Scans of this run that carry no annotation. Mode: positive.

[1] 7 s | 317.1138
strong (>30%): 256.9645 317.1147
medium (5-30%): 88.1136 98.9735 257.9726 282.2462
weak (<5%): 59.0631 216.9455 254.9343 300.2642

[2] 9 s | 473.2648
strong (>30%): 473.2703
medium (5-30%): 59.0622 301.1350
weak (<5%): 195.0676 195.0878 216.9555 256.9677 301.1589 304.9188 352.8573 353.2353 366.9693 368.8766 429.0471

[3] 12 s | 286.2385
strong (>30%): 251.1923 269.2033
medium (5-30%): 59.0615 215.1723 233.1842 269.1334 269.2391
weak (<5%): 88.1119 121.0969 135.1138 155.1365 269.1600

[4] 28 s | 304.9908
strong (>30%): 207.0149 222.9867
medium (5-30%): 122.9231 123.1166 124.9249 136.9407 138.9427 140.9365 170.1149 206.9253 206.9798 207.0533 220.9449 223.0254 245.0924 270.1321 287.1979 288.1478 304.9919
weak (<5%): 83.0495 245.1222 263.9876

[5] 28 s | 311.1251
strong (>30%): 311.1275
medium (5-30%): 114.8923 209.1171 212.9705 237.1116 255.1248
weak (<5%): 112.8956 136.9409 138.9393 153.0557 181.1195 191.1076 212.8439 212.8678 250.9419 251.0254 251.0344 251.1039 253.0856 293.1794 294.1998 294.2099

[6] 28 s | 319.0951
strong (>30%): 319.0989
medium (5-30%): 136.9391 138.9378 218.9436 220.9415 236.9172
weak (<5%): 94.9292 122.9235 220.8998 234.9147 237.0898 274.9119

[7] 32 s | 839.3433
strong (>30%): 425.1361 453.1675
medium (5-30%): 839.3411

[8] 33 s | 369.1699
strong (>30%): 369.1652
medium (5-30%): 295.1274 352.2451
weak (<5%): 95.0838 101.0616 102.0639 105.0657 112.8936 119.0478 133.0997 207.1014 239.0923 253.0829 286.9677 308.9735 309.1404 309.1726 334.1784 351.2167 351.2676 352.2207 352.3061

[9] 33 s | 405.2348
strong (>30%): 388.1838
medium (5-30%): 105.0699 106.0723 121.0645 122.0682 267.1206 268.1261

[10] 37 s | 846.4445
strong (>30%): 415.2119 432.2384
medium (5-30%): 119.0857 281.1391 846.4446

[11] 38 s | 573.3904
strong (>30%): 158.1647 159.1680 513.1805
medium (5-30%): 453.1582
weak (<5%): 89.1077

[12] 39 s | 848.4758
strong (>30%): 415.2132 416.2168 417.2198 432.2399 433.2433 434.2464
medium (5-30%): 119.0856 120.0885 281.1393
weak (<5%): 282.1426

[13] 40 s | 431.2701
strong (>30%): 133.0645 297.1337
medium (5-30%): 279.1220 415.2117
weak (<5%): 119.0863

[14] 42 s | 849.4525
strong (>30%): 415.2116 416.2146 417.2162 418.2215 433.2422 434.2447 849.4489
medium (5-30%): 119.0849 120.0880 282.1421 432.2386 435.2464 453.1685
weak (<5%): 281.1398

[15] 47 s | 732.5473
strong (>30%): 454.1710 732.5455
medium (5-30%): 318.3002 453.1680 715.5184
weak (<5%): 175.1321 304.2987

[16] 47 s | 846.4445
strong (>30%): 415.2124 432.2389
medium (5-30%): 119.0856 281.1391 846.4452

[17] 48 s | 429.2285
strong (>30%): 119.0845 313.1238 369.1829 429.2343
medium (5-30%): 59.0638 133.0633 133.1014 257.0595 383.3415
weak (<5%): 147.0831 149.0974 175.0160 309.1406 369.2401

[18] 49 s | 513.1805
strong (>30%): 453.1585 513.1793
medium (5-30%): 319.0826 379.1069
weak (<5%): 99.0928 167.0012 215.0394 245.0343 275.0629 437.2038

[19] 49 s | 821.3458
strong (>30%): 453.1678
medium (5-30%): 407.1392 407.1818 437.1957 821.3541

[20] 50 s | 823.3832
strong (>30%): 437.1917 823.3864
medium (5-30%): 409.1734 453.1671 454.1727 455.1717

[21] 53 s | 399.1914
strong (>30%): 343.1311
medium (5-30%): 119.0866 175.0135 227.0464 228.2316 235.1471 283.1102 287.0667 317.1126

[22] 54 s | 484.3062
strong (>30%): 88.1119 467.3595 484.3065
medium (5-30%): 71.0872 89.0583 157.1569 177.1104 201.1868 245.2092 391.3054
weak (<5%): 113.1321 221.1396

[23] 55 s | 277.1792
strong (>30%): 221.1132 277.1757
medium (5-30%): 98.9745 157.0151 158.0167 161.0983 163.0717 175.1087 193.0634 202.0753 203.1025 216.9877 217.0480 221.1266 231.0742 235.1750
weak (<5%): 57.0700 119.0824 231.2062

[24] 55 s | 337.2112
strong (>30%): 59.0629
medium (5-30%): 133.0636
weak (<5%): 279.0945

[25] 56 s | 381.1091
strong (>30%): 381.1104
medium (5-30%): 102.1296 239.1319
weak (<5%): 59.0627 88.1169 103.0871 103.1316 152.0945 171.0718 177.1147 252.0506 260.9657 280.1566 299.1440 299.1660 321.1447 321.2193

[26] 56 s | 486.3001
strong (>30%): 486.2961
medium (5-30%): 88.1133
weak (<5%): 71.0619 102.1262 428.2876 469.1983 469.2610 469.3589 469.3827

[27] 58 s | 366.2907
strong (>30%): 88.1126 366.2888
medium (5-30%): 238.2539 330.3167
weak (<5%): 91.0560 279.0990 331.2633

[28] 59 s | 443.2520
strong (>30%): 443.2574
medium (5-30%): 59.0627 119.0867 301.1351
weak (<5%): 83.0526 107.0835 120.0907 147.1122 263.1213 264.1382 301.1490 398.2248 425.2192 441.7215

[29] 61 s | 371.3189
strong (>30%): 59.0625 315.1385
medium (5-30%): 119.0871 157.0972 159.1142 175.0161 185.1247 203.1453 221.1503 259.0688 268.2661 268.2855 275.2755 353.2703 354.3785 371.3175
weak (<5%): 237.1095 289.1839

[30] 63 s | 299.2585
strong (>30%): 281.2449
medium (5-30%): 69.0730 83.0898 100.0756 109.1019 130.9370 156.1049 187.0002 240.2272 243.0628 263.2347 268.2651 271.2733
weak (<5%): 67.0552 96.9494 97.1002

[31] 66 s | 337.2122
strong (>30%): 59.0626 337.2135
medium (5-30%): 133.0648
weak (<5%): 159.1131 187.1119 279.0898

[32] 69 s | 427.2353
strong (>30%): 427.2337
medium (5-30%): 59.0631 119.0865 418.3126
weak (<5%): 88.1159 89.0694 133.0618 133.0852 293.1471 298.0562 315.1769 364.9602 410.2980

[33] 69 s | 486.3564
strong (>30%): 88.1116 383.1111 469.1841 469.3653
medium (5-30%): 399.2401 399.2639 468.3764 469.3162 484.8144
weak (<5%): 71.0602 133.0935 468.3520

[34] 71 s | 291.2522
strong (>30%): 89.0608 151.0953 256.1802
medium (5-30%): 57.0715 85.0985 105.0667 133.0862 171.0375 205.9519 238.0202 243.2485 273.2529 274.0959 274.1914

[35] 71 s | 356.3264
strong (>30%): 227.1269 356.3300
medium (5-30%): 59.0632 88.1131 102.1294 121.0657 133.0872 165.0903 183.1065 189.1237 227.0482 283.1061 321.2397 321.2661 339.1746 339.2478 339.2890
weak (<5%): 89.0589 338.2343

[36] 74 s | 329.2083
strong (>30%): 268.2635 329.2089

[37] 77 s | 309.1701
strong (>30%): 151.0956 292.2568
medium (5-30%): 89.0600 133.0643 133.0843 152.0988 231.1002 249.1110 291.2525 309.1737

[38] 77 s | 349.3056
strong (>30%): 59.0623 349.3090
medium (5-30%): 286.8889 314.2925
weak (<5%): 59.0871 71.0669 220.1241 314.9241 332.0045 332.2707

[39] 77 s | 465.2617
strong (>30%): 405.1674 465.2613
medium (5-30%): 184.0731
weak (<5%): 301.1471 405.2032

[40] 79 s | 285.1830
strong (>30%): 285.1821
medium (5-30%): 142.0864 184.1030 201.1232 240.2259 267.1831
weak (<5%): 100.0374 105.0679 109.1077 155.0344 161.1305 165.0000 173.0263 181.0126 183.1121 228.0840 240.2421 240.8797 243.1765 250.1903 267.2408

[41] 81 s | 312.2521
strong (>30%): 183.1003 312.2503
medium (5-30%): 57.0717 88.1179 121.0625 149.0238 150.9442 165.0526 165.0902 210.9664 211.0946 221.1207 239.1326 259.2477 276.2563 277.1121 277.2303 294.2761 295.1855 295.2029 295.2226 295.2393

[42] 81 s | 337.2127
strong (>30%): 59.0626 337.2136

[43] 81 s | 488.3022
strong (>30%): 119.0862 415.2024 415.2198 471.2713 488.3075
medium (5-30%): 133.0791 135.0803 281.1385 295.1240 391.3419 471.3245 471.3542
weak (<5%): 133.0652 177.1264 429.2344 453.3683 486.7609

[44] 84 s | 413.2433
strong (>30%): 59.0632 88.1130 133.0657
medium (5-30%): 101.1099 132.1333 279.1245 353.0467 355.3277 395.2692 395.2888

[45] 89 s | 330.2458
strong (>30%): 149.0228 313.1471 330.2456
medium (5-30%): 91.0547 205.0856 226.2540 284.2353 313.2357
weak (<5%): 81.0718 109.1028 117.0717 239.0732 243.2097 277.2122 295.1596 295.2230 295.2650 312.2538 313.2133

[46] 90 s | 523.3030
strong (>30%): 523.3066
medium (5-30%): 184.0723 185.0751
weak (<5%): 505.3469

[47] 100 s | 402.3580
strong (>30%): 283.2599 402.3596
medium (5-30%): 367.3261

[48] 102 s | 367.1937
strong (>30%): 88.1115 367.1991
medium (5-30%): 89.1158 255.1550 322.3041
weak (<5%): 59.0631 237.1513 301.1432

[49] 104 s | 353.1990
strong (>30%): 293.1779
medium (5-30%): 319.3041 335.3004 336.3219 336.3374
weak (<5%): 74.0970

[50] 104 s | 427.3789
strong (>30%): 315.1217 367.1905
medium (5-30%): 59.0647 89.0594 133.0839 149.0269 157.0963 167.1069 179.1005 185.1191 187.1449 191.1660 241.1540 242.1585 266.2138 301.1478 318.6966 323.0299 367.2491 383.1777 410.3387 410.3930

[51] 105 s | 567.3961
strong (>30%): 567.3987
medium (5-30%): 268.2640 480.3519 487.3435 550.2834 550.4562
weak (<5%): 59.0604 89.0631 91.0525 133.0850 184.0788 455.1372 507.1614 532.3336

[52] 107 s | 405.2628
strong (>30%): 109.0981 127.1128 149.0232 405.2597
medium (5-30%): 57.0736 59.0667 127.1217 262.0938 270.1305 296.6800 364.1789 370.2644 388.2394
weak (<5%): 71.0858 296.1801

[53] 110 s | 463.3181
strong (>30%): 463.3199
medium (5-30%): 59.0633 320.2944 343.1973
weak (<5%): 143.1155 342.0288 344.1844 344.2014 403.2574 430.1000 446.4169

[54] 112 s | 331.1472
strong (>30%): 220.1238 235.1472
medium (5-30%): 149.0219 205.0967 223.1469 313.1348 314.1472 331.1447
weak (<5%): 150.0258 237.1650

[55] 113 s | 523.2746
strong (>30%): 523.2726
medium (5-30%): 59.0626 184.0720 505.3434
weak (<5%): 91.0578 104.1052 105.1104 185.0750 235.1528 340.3004 463.2202 505.3649

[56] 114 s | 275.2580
strong (>30%): 95.0883 113.9533 131.9574 154.9726 219.1648 256.9632 258.1415
medium (5-30%): 71.0933 88.0767 98.9736 193.1106

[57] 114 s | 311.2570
strong (>30%): 135.1281 194.1565 294.1807 294.2057
medium (5-30%): 135.0534 149.1334 151.1451 191.0840 210.1206 275.1765 276.1954 293.2288 294.2134

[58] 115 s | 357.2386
strong (>30%): 357.2402
medium (5-30%): 296.2958 339.2391
weak (<5%): 59.0615 90.0514 255.9675 256.9655 296.2747 296.9577

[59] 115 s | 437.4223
strong (>30%): 437.4205
medium (5-30%): 294.2784 377.1241
weak (<5%): 127.1232 217.0542 256.9621 261.0300 261.0443 279.0492 319.1957 377.1963 420.3972

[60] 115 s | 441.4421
strong (>30%): 88.1132 423.3761 441.4454
medium (5-30%): 119.0858 123.1194 240.2274 319.1970 320.1971 336.3282 359.2464 381.2146 383.2358 406.3344
weak (<5%): 245.1835

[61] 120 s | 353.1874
strong (>30%): 336.3255 353.1871
medium (5-30%): 83.0487 301.2888 319.3002

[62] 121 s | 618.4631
strong (>30%): 88.1120
medium (5-30%): 531.2827
weak (<5%): 477.3593

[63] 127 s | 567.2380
strong (>30%): 567.2410
medium (5-30%): 59.0627 526.2336
weak (<5%): 102.1273 160.0273 220.1609 238.8537 426.2993 489.2528 507.1459 507.1626 507.1985 507.2604

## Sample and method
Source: Homo sapiens
Dose: 200 uM
Medium: delipidated serum DMEM
Treatment: BSA-oleic acid
Material: cells
Strain: HuH-7_Lok
Time: 24 hours
Genotype: LOC antisense knockdown
Method: positive mode QTOF
Project: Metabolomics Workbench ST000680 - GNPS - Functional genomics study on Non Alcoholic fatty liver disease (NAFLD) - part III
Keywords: Metabolomics Workbench, ST000680, MS analysis
MassIVE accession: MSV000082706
